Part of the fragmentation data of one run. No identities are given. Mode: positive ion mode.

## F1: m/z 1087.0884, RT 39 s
over 50%: m/z 922.0125
15 to 50%: m/z 923.0088, 166.0844
4 to 15%: m/z 923.9978, 922.2310, 922.1382, 358.1824, 712.2275, 234.0939

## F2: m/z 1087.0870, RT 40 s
over 50%: m/z 922.0097
15 to 50%: m/z 923.0110
4 to 15%: m/z 166.0868, 924.0007, 922.1565, 1025.9260, 251.1433, 517.2894, 309.1816, 167.0896

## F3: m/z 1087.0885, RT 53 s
over 50%: m/z 922.0082
15 to 50%: m/z 923.0134, 166.0861
4 to 15%: m/z 120.0791

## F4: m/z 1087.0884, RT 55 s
over 50%: m/z 922.0092
15 to 50%: m/z 923.0130, 166.0865
4 to 15%: m/z 120.0798, 167.0895, 924.0089

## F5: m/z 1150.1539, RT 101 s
over 50%: m/z 229.1544
15 to 50%: m/z 790.8024
4 to 15%: m/z 886.5610, 230.1546, 157.0818, 209.0264, 227.0788, 199.0769, 871.0093, 943.9599

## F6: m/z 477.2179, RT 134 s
over 50%: m/z 203.1023, 183.1142, 140.0711
15 to 50%: m/z 84.0458, 229.1203, 231.0955, 247.1282, 129.1003, 147.0784, 218.1160

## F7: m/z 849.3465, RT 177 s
over 50%: m/z 849.3466, 588.2491, 262.1024
15 to 50%: m/z 716.3112, 475.1657, 244.0908, 808.0053, 589.2584, 560.2581, 570.2444

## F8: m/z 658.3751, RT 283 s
over 50%: m/z 245.1139
15 to 50%: m/z 583.3214, 246.1153, 584.3221, 326.1696, 342.1791, 268.1634, 524.3334, 116.0698, 229.1543

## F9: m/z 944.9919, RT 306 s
over 50%: m/z 726.7160, 838.9879, 934.7165, 829.2735, 350.1805, 926.5174, 448.2698, 247.0210, 657.7852, 831.9089

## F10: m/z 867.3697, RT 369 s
over 50%: m/z 453.1670
15 to 50%: m/z 454.1687
4 to 15%: m/z 455.1719, 456.1683, 437.1886

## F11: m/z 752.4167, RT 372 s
over 50%: m/z 437.1906
15 to 50%: m/z 615.0916, 587.2538, 652.2081
4 to 15%: m/z 450.9205, 483.2805, 661.1177, 285.1367, 700.3142, 252.0387

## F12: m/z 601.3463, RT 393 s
over 50%: m/z 323.1571
15 to 50%: m/z 324.1588
4 to 15%: m/z 145.0505, 171.1020, 323.2123, 485.2841, 395.2110, 254.0055, 135.8727, 321.1375

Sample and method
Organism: Achromobacter xylosoxidans
Instrument: maXis
Preparation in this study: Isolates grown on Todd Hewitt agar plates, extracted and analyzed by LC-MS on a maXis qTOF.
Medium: Todd Hewitt agar
Material: clinical isolate from cystic fibrosis patient
Dataset: CF Strains Todd Hewitt Agar
Keywords: Cystic fibrosis, bacterial isolates
